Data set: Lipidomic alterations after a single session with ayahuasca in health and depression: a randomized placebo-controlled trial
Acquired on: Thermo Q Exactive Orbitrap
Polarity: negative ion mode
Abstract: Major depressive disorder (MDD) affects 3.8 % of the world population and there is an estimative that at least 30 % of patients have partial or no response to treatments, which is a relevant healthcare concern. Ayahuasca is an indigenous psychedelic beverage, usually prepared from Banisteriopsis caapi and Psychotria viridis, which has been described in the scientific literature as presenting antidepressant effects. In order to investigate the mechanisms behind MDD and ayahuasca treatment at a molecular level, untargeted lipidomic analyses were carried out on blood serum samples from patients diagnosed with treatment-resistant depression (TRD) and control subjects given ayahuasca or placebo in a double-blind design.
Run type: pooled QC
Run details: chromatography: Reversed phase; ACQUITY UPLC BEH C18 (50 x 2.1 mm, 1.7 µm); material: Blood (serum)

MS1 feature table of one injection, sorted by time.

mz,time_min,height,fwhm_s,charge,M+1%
750.304,10.60,3.5e5,20,-,-
639.265,10.60,3.3e5,33,-,-
563.280,10.60,2.7e5,21,-,-
475.255,10.60,2.4e5,8,-,-
675.521,10.61,3.8e5,4,-,-
556.857,10.61,3.4e5,30,-,-
354.926,10.61,2.6e5,23,-,-
621.002,10.61,2.3e5,22,-,-
330.947,10.61,2.3e5,31,-,-
186.114,10.61,2.3e5,8,-,-
375.894,10.62,4.3e5,34,-,-
492.962,10.62,3.9e5,47,-,-
150.002,10.62,2.6e5,13,-,-
316.925,10.62,2.1e5,12,-,-
478.986,10.64,2.5e5,25,-,-
442.980,10.65,3.7e5,41,-,-
378.985,10.65,3.2e5,37,-,-
361.187,10.65,2.9e5,18,-,-
452.456,10.65,2.9e5,6,-,-
415.887,10.65,2.5e5,22,-,-
561.326,10.65,2.0e5,11,-,-
494.899,10.66,4.4e5,46,-,-
574.966,10.66,4.2e5,55,-,-
355.011,10.66,4.1e5,38,-,-
608.454,10.66,3.2e5,4,-,-
334.993,10.66,3.1e5,48,-,-
334.939,10.66,2.6e5,36,-,-
769.367,10.66,2.5e5,10,-,-
484.313,10.66,2.4e5,18,-,-
476.909,10.66,2.2e5,9,-,-
402.000,10.66,2.2e5,6,-,-
402.997,10.66,2.2e5,3,-,-
202.997,10.66,1.9e5,4,-,-
419.266,10.66,1.8e5,9,-,-
667.316,10.67,4.0e5,11,-,-
396.983,10.67,3.6e5,33,-,-
216.004,10.67,3.4e5,50,-,-
743.335,10.67,3.4e5,20,-,-
259.119,10.67,2.8e5,8,-,-
870.614,10.67,2.2e5,8,-,-
711.304,10.68,3.5e5,31,-,-
284.031,10.68,3.3e5,72,-,-
693.339,10.68,3.2e5,18,-,-
445.244,10.68,3.0e5,30,-,-
727.284,10.68,2.9e5,7,-,-
830.549,10.68,2.0e5,5,-,-
531.284,10.70,3.1e5,55,-,-
252.979,10.70,3.1e5,16,-,-
228.045,10.70,2.8e5,13,-,-
217.090,10.70,2.2e5,6,-,-
713.302,10.70,2.2e5,5,-,-
203.030,10.70,2.2e5,12,-,-
725.285,10.71,4.2e5,21,-,-
703.661,10.71,3.5e5,6,-,-
839.326,10.71,3.1e5,16,-,-
245.103,10.71,2.3e5,10,-,-
876.302,10.71,2.2e5,4,-,-
401.182,10.71,1.7e5,6,-,-
416.976,10.72,4.0e5,56,-,-
301.130,10.72,2.1e5,6,-,-
857.567,10.73,2.7e5,6,-,-
254.907,10.73,2.2e5,4,-,-
216.918,10.74,2.6e5,42,-,-
416.942,10.75,3.1e5,32,-,-
275.150,10.75,2.6e5,13,-,-
304.964,10.75,2.2e5,9,-,-
360.017,10.75,2.2e5,4,-,-
585.332,10.75,2.2e5,9,-,-
285.207,10.75,2.1e5,8,-,-
461.240,10.77,3.0e5,11,-,-
612.367,10.77,2.7e5,13,-,-
275.026,10.77,2.7e5,15,-,-
440.950,10.77,2.6e5,22,-,-
686.569,10.77,2.5e5,4,-,-
447.333,10.77,2.3e5,11,-,-
312.973,10.77,2.0e5,5,-,-
372.886,10.78,3.1e5,51,-,-
156.001,10.78,2.6e5,14,-,-
543.320,10.79,2.8e5,7,-,-
402.998,10.79,2.3e5,8,-,-
328.885,10.80,3.3e5,46,-,-
457.999,10.80,3.0e5,31,-,-
500.916,10.80,2.4e5,19,-,-
198.976,10.80,2.4e5,11,-,-
229.108,10.80,2.0e5,5,-,-
549.526,10.81,3.2e5,26,-,-
456.935,10.81,2.3e5,11,-,-
459.260,10.81,2.0e5,6,-,-
391.316,10.81,2.0e5,7,-,-
141.011,10.83,4.2e5,8,-,-
866.592,10.83,2.7e5,7,-,-
217.088,10.83,2.5e5,31,-,-
361.224,10.83,2.1e5,15,-,-
209.969,10.83,1.9e5,6,-,-
464.016,10.85,3.4e5,81,-,-
738.508,10.86,3.3e5,7,-,-
328.959,10.86,2.7e5,11,-,-
314.981,10.86,2.4e5,13,-,-
345.228,10.86,2.3e5,20,-,-
623.573,10.87,3.5e5,6,-,-
437.026,10.87,2.8e5,9,-,-
371.171,10.87,2.7e5,28,-,-
605.463,10.87,2.6e5,6,-,-
141.062,10.87,2.4e5,28,-,-
397.931,10.87,1.9e5,9,-,-
257.052,10.88,2.6e5,21,-,-
287.114,10.88,2.5e5,21,-,-
389.218,10.88,2.5e5,12,-,-
668.603,10.90,2.9e5,6,-,-
483.002,10.90,2.6e5,22,-,-
188.035,10.90,2.3e5,3,-,-
252.979,10.90,2.3e5,12,-,-
429.250,10.90,2.2e5,11,-,-
316.925,10.90,1.8e5,6,-,-
226.145,10.91,2.2e5,4,-,-
361.043,10.91,2.0e5,5,-,-
341.223,10.91,1.7e5,6,-,-
373.010,10.92,2.5e5,7,-,-
168.914,10.92,2.3e5,9,-,-
651.247,10.92,2.3e5,11,-,-
438.980,10.92,2.3e5,9,-,-
302.999,10.93,3.9e5,57,-,-
285.207,10.93,3.1e5,6,-,-
150.002,10.93,2.2e5,16,-,-
760.405,10.93,1.8e5,6,-,-
231.087,10.93,1.8e5,9,-,-
791.750,10.94,2.5e5,6,-,-
172.142,10.94,2.3e5,18,-,-
415.197,10.94,2.3e5,8,-,-
285.135,10.94,2.1e5,14,-,-
216.918,10.96,2.4e5,37,-,-
178.978,10.96,2.0e5,9,-,-
508.518,10.97,3.5e5,13,-,-
497.168,10.97,3.0e5,13,-,-
759.404,10.97,3.0e5,17,-,-
371.208,10.97,2.6e5,9,-,-
253.217,10.97,2.5e5,27,-,-
203.983,10.97,2.3e5,4,-,-
484.313,10.97,2.1e5,8,-,-
627.018,10.97,2.0e5,4,-,-
424.425,10.98,3.4e5,8,-,-
747.723,10.98,3.2e5,11,-,-
931.513,10.98,2.7e5,8,-,-
198.976,10.98,2.6e5,6,-,-
660.554,10.98,2.5e5,9,-,-
173.082,10.98,2.5e5,16,-,-
225.113,10.98,2.1e5,13,-,-
104.303,10.99,1.7e5,13,-,-
627.560,11.00,3.6e5,5,-,-
549.365,11.00,3.0e5,14,-,-
628.563,11.00,2.5e5,4,-,-
445.258,11.00,2.4e5,6,-,-
173.118,11.02,2.8e5,5,-,-
680.621,11.02,2.6e5,4,-,-
925.812,11.02,2.3e5,4,-,-
405.213,11.02,1.8e5,7,-,-
306.027,11.03,3.1e5,29,-,-
621.002,11.03,2.6e5,16,-,-
473.240,11.03,2.1e5,4,-,-
389.077,11.03,2.1e5,7,-,-
313.174,11.03,1.5e5,4,-,-
706.636,11.04,4.0e5,4,-,-
183.103,11.04,3.3e5,38,-,-
297.008,11.04,3.2e5,46,-,-
689.682,11.04,2.8e5,4,-,-
347.171,11.04,2.7e5,19,-,-
833.798,11.04,2.5e5,3,-,-
199.134,11.04,2.3e5,8,-,-
261.134,11.04,1.8e5,7,-,-
259.119,11.05,2.9e5,18,-,-
660.554,11.07,3.9e5,13,-,-
909.564,11.07,3.7e5,13,-,-
701.595,11.07,3.5e5,21,-,-
1007.584,11.07,3.0e5,12,-,-
422.302,11.07,3.0e5,6,-,-
789.770,11.07,2.6e5,9,-,-
338.240,11.07,2.4e5,18,-,-
301.202,11.07,2.0e5,9,-,-
224.993,11.07,1.6e5,5,-,-
216.994,11.09,4.2e5,3,-,-
475.175,11.09,1.9e5,9,-,-
387.166,11.09,1.9e5,7,-,-
714.508,11.10,4.2e5,10,-,-
257.212,11.11,2.4e5,9,-,-
536.550,11.12,2.8e5,10,-,-
419.265,11.12,2.0e5,4,-,-
337.206,11.12,2.0e5,4,-,-
343.140,11.12,1.8e5,6,-,-
459.328,11.13,2.7e5,17,-,-
951.564,11.13,2.5e5,12,-,-
889.513,11.13,2.4e5,8,-,-
391.197,11.13,2.4e5,9,-,-
141.023,11.15,4.2e5,12,-,-
351.221,11.15,4.1e5,49,-,-
473.278,11.15,2.5e5,11,-,-
479.484,11.16,3.1e5,17,-,-
457.245,11.16,3.0e5,18,-,-
323.221,11.16,2.8e5,42,-,-
409.405,11.16,2.1e5,5,-,-
412.950,11.16,1.8e5,6,-,-
